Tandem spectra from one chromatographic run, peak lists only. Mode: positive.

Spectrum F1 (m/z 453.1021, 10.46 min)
107.0487|100
108.0552|8
121.0647|5
147.1116|3
149.0266|4
153.0193|33
153.0820|3
154.0205|3
195.0234|8
196.0384|3
231.0693|5
259.0589|37
260.0646|3
287.0511|22
288.0585|5
305.0621|30
306.0621|5

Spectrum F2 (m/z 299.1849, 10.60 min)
69.0324|59
69.0679|53
83.0828|46
125.0955|45
157.0980|38
158.0717|51
159.0782|90
161.0731|38
171.0767|69
173.0949|97
183.0776|50
185.0988|100
199.1077|46
201.1216|59
207.1206|82
210.1017|37
213.1250|41
225.1268|92
226.1335|48
241.1582|61
258.0546|59
286.0476|63

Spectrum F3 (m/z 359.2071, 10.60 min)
81.0678|13
109.1015|35
147.0826|19
159.0791|32
160.0824|10
171.0799|27
173.0950|36
185.0963|43
186.0964|10
197.1304|11
199.1120|16
201.1222|19
207.1160|17
211.1126|19
213.1284|18
225.1252|100
226.1287|19
241.1583|19
243.1374|30
244.1443|10
281.1880|39
282.1913|19

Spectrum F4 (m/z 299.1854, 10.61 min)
69.0687|26
157.1021|28
159.0793|53
171.0738|38
172.0842|27
173.0972|75
185.0955|100
186.0986|29
187.1101|22
197.0937|32
199.1070|38
201.1240|52
202.1262|23
207.1193|48
213.1234|22
225.1266|59
226.1328|24
226.1609|23
241.1573|36
242.1638|30
243.1390|55
258.0444|25

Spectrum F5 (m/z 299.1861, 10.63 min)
69.0693|45
83.0837|24
109.0991|23
159.0792|57
160.0801|26
171.0787|24
173.0958|60
185.0978|100
187.1077|24
195.0825|20
197.0972|23
199.1139|30
201.1226|88
201.1645|28
207.1122|46
210.1070|28
211.1081|23
213.1269|34
225.1264|68
226.1305|23
241.1580|39
243.1361|27

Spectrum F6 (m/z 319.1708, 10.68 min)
69.0633|5
167.0353|6
173.0963|6
179.0297|5
184.0883|5
185.0947|7
197.1322|8
199.1100|21
200.1131|6
201.1203|6
202.1333|5
210.0937|8
213.1250|5
215.1002|5
223.1280|6
225.1235|25
243.0635|5
243.1382|11
244.0674|7
288.0606|7
302.0365|7
317.0684|100

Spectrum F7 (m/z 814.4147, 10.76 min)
93.0682|5
213.1466|5
311.1642|10
312.1865|5
331.1911|100
332.1901|10
377.2600|5
406.2220|5
407.2115|7
410.2218|5

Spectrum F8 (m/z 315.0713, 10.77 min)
69.0669|19
71.0560|18
95.0829|16
109.1061|22
159.0811|14
171.0817|42
175.0800|16
185.1015|15
187.0728|22
196.0814|18
201.0837|19
215.1412|14
229.1361|17
229.1906|18
243.1398|18
254.0586|66
255.0529|19
282.0503|99
283.0591|30
297.1842|14
299.0465|24
300.0646|100

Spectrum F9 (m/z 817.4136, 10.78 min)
311.1690|5
313.2102|6
331.1882|100
332.1947|43
333.1935|13
391.2164|5
407.2365|6
429.1679|5
431.2075|24
432.2005|5

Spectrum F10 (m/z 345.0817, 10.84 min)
83.0870|5
107.0483|18
119.0471|5
149.0223|46
150.0225|6
150.0782|5
153.0178|100
159.0792|9
173.0889|7
195.0324|11
195.0863|5
215.0677|51
216.0674|6
217.0953|5
225.0580|4
242.0606|7
243.0644|86
244.0647|19
261.1104|7
271.0589|23
289.0677|8
332.0406|6

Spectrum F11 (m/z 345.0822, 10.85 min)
107.0503|19
137.0649|8
141.0686|6
149.0219|57
150.0260|7
153.0183|98
154.0230|5
159.0780|15
167.0339|6
173.0938|6
195.0302|13
196.0282|6
215.0694|55
216.0699|7
243.0635|100
244.0675|17
245.0743|6
261.0775|4
264.0985|6
271.0575|44
272.0657|12
289.0674|20

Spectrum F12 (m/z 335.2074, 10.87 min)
71.0487|39
99.0781|9
109.1008|21
121.0615|16
127.1095|70
147.0796|31
159.0807|63
160.0888|8
171.0810|15
172.0817|9
173.0958|72
185.0960|36
187.1136|54
199.1164|13
201.1228|14
211.1069|11
213.1269|100
214.1290|23
225.1162|16
255.1764|83
256.1771|12
299.2074|14

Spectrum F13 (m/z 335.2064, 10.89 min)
71.0484|48
109.1038|10
121.0671|15
127.1118|59
147.0811|32
159.0781|75
161.0937|13
171.0833|13
172.0884|10
173.0948|71
175.1091|11
185.0935|17
186.0998|12
187.1103|66
188.1102|17
199.1259|14
213.1275|100
214.1337|20
225.1312|8
255.1738|83
256.1826|16
299.1983|29

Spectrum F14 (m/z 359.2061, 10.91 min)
83.0834|12
109.1026|30
145.0664|11
147.0797|16
159.0809|27
161.0942|10
171.0798|27
173.0961|32
185.0956|23
187.1095|9
197.0915|12
199.1137|17
201.1280|9
207.1143|15
211.1094|16
212.1208|9
213.1264|20
225.1261|100
226.1372|13
239.1376|13
243.1392|22
281.1895|31

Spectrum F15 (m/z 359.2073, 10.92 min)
69.0681|10
109.1016|20
147.0787|16
159.0805|34
161.0933|7
171.0786|25
173.0942|34
185.0976|17
197.0958|10
199.1124|13
201.1312|12
207.1131|17
210.1023|8
211.1065|12
213.1268|12
215.1464|7
225.1258|100
226.1337|16
239.1425|15
243.1382|31
281.1898|27
282.1982|7

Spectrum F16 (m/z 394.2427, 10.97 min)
109.1012|11
121.0645|12
147.0801|11
159.0820|25
171.0795|16
173.0968|34
175.1138|10
185.0953|14
187.1049|7
199.1102|14
207.1188|7
211.1124|13
212.1146|8
213.1278|13
225.1267|100
226.1354|20
239.1442|15
243.1371|37
244.1345|10
281.1936|43
282.1958|12
299.1993|9

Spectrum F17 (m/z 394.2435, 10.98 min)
81.0705|5
83.0905|5
109.1011|13
121.1007|6
147.0808|14
159.0821|21
161.0976|8
171.0794|16
172.0818|5
173.0951|34
185.0955|11
197.0983|6
199.1119|12
211.1150|8
213.1265|11
225.1286|100
226.1274|17
239.1516|9
243.1377|35
245.1614|9
281.1901|44
282.1905|7

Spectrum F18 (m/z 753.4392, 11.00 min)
109.1067|7
123.1103|5
147.0785|5
159.0789|6
171.0797|10
173.0967|13
211.1073|7
225.1251|32
243.1370|44
244.1425|5
249.8606|5
281.1871|55
282.1945|17
299.1980|100
300.2009|20
303.1767|8
317.2114|6
341.2061|20
342.2155|8
359.2190|78
360.2236|20
692.2623|5

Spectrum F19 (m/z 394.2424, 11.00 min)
109.0982|19
121.0676|10
135.1101|11
147.0767|13
159.0794|25
161.0956|8
171.0840|15
173.0976|26
185.0971|20
187.1077|7
199.1152|23
201.1263|12
207.1103|13
211.1136|9
213.1238|13
225.1257|100
226.1284|18
239.1446|12
243.1406|37
253.1896|7
281.1869|62
299.2009|7

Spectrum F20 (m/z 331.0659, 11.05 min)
69.0680|11
109.0989|9
175.0807|5
181.0952|7
187.0747|6
193.1001|4
197.1056|7
201.0880|5
203.1105|6
209.0946|5
211.1073|7
213.0925|9
221.1002|5
227.1033|14
237.1593|5
239.1061|48
240.1095|16
240.2599|5
251.1898|5
313.1742|7
316.0590|100
317.0587|13

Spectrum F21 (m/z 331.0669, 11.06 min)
129.0652|2
157.0622|2
181.1214|2
187.0789|3
197.0951|4
209.0961|9
211.1040|5
213.0862|4
214.1028|2
223.1147|3
227.1085|5
229.1163|3
239.1073|26
239.2030|2
240.1091|4
262.1209|2
273.0371|3
287.0581|2
288.0607|2
316.0586|100
317.0605|15
318.0620|4

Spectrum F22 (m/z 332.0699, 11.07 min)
173.0944|3
181.0963|2
197.0997|3
209.0941|4
211.1073|3
213.0923|4
227.1156|2
229.1188|4
239.1063|22
240.1122|4
257.1168|2
288.0629|4
315.0555|3
316.0576|100
317.0602|19
318.0590|3

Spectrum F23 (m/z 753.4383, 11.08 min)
109.1064|3
147.0843|3
159.0770|3
173.0937|5
225.1264|21
226.1291|9
239.1364|5
243.1358|41
244.1377|8
281.1922|45
282.1915|9
299.1993|100
300.2009|20
301.2064|4
301.2489|3
303.1517|7
303.1991|4
341.2108|16
342.2178|5
359.2219|49
360.2281|9
561.3771|4

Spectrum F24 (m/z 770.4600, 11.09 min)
185.0945|3
199.0919|3
225.1275|6
226.1311|4
243.1356|13
281.1870|18
282.1903|6
299.2000|69
300.2019|16
301.1919|3
313.1685|4
315.1930|4
341.2111|17
356.1091|3
359.2205|100
360.2261|17
361.2333|3
393.2164|3
394.2552|20
394.3792|6
395.2582|4
469.5363|3

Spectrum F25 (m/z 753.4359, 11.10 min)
99.0802|8
109.1021|5
113.1079|5
159.0765|7
173.0989|7
185.1032|8
225.1276|39
226.1297|5
243.1362|32
244.1433|11
255.1705|6
257.1082|5
281.1906|65
282.1900|21
282.2330|6
299.2003|100
300.2052|26
303.1536|12
341.2105|19
359.2198|53
360.2363|16
361.2288|6

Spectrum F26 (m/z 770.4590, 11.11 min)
210.1159|4
225.1294|9
243.1392|12
255.1726|5
281.1879|24
299.1998|83
300.2046|13
316.2127|4
341.2089|5
342.2053|6
359.2204|100
360.2320|16
361.2075|5
361.2858|4
375.2045|4
392.2654|4
393.2527|4
394.2688|17
395.2582|4
557.1840|4
745.4807|4

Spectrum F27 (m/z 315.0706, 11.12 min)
69.0680|6
137.0567|8
159.0787|6
168.0042|6
171.0875|7
175.0745|7
185.0995|14
187.0904|6
193.0998|6
201.0899|17
209.0876|6
211.1088|6
214.0993|6
215.1078|6
225.1301|12
227.1127|6
240.1070|6
243.1393|9
272.0655|11
300.0608|100
301.0615|21
301.1080|7

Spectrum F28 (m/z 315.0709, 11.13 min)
95.0877|3
109.0993|6
149.0743|3
159.0842|6
168.0079|9
173.0427|3
177.0900|4
185.0931|6
187.1097|5
199.1125|7
201.0902|8
213.0912|7
213.1188|6
215.1153|4
227.1098|4
239.1128|5
243.1422|10
272.0652|8
283.0575|3
300.0632|100
301.0623|17
302.0798|4

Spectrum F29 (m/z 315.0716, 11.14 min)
95.0835|3
133.0706|5
140.0099|3
147.0806|3
159.0790|4
168.0034|6
171.0806|6
173.0904|5
177.0934|4
185.0950|6
199.1046|5
201.0929|8
213.1582|3
215.1074|4
225.1286|6
228.1107|4
229.1195|8
243.1359|7
272.0709|6
300.0624|100
301.0672|18
302.0647|6

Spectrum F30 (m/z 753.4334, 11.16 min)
109.1034|2
159.0797|5
171.0801|5
173.0978|11
211.1078|3
225.1243|7
241.1631|2
243.1364|10
269.1911|3
281.1916|22
282.1901|4
299.2001|100
300.2046|17
301.2145|2
303.1564|2
317.2103|13
318.2173|4
341.2079|4
359.2233|15
360.2286|5
360.2794|2
377.2378|2

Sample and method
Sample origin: Eremophila spuria
Mass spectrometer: micrOTOF-Q II
Setting: eremean
Material: leaf extract
Phylogenetic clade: h12
Data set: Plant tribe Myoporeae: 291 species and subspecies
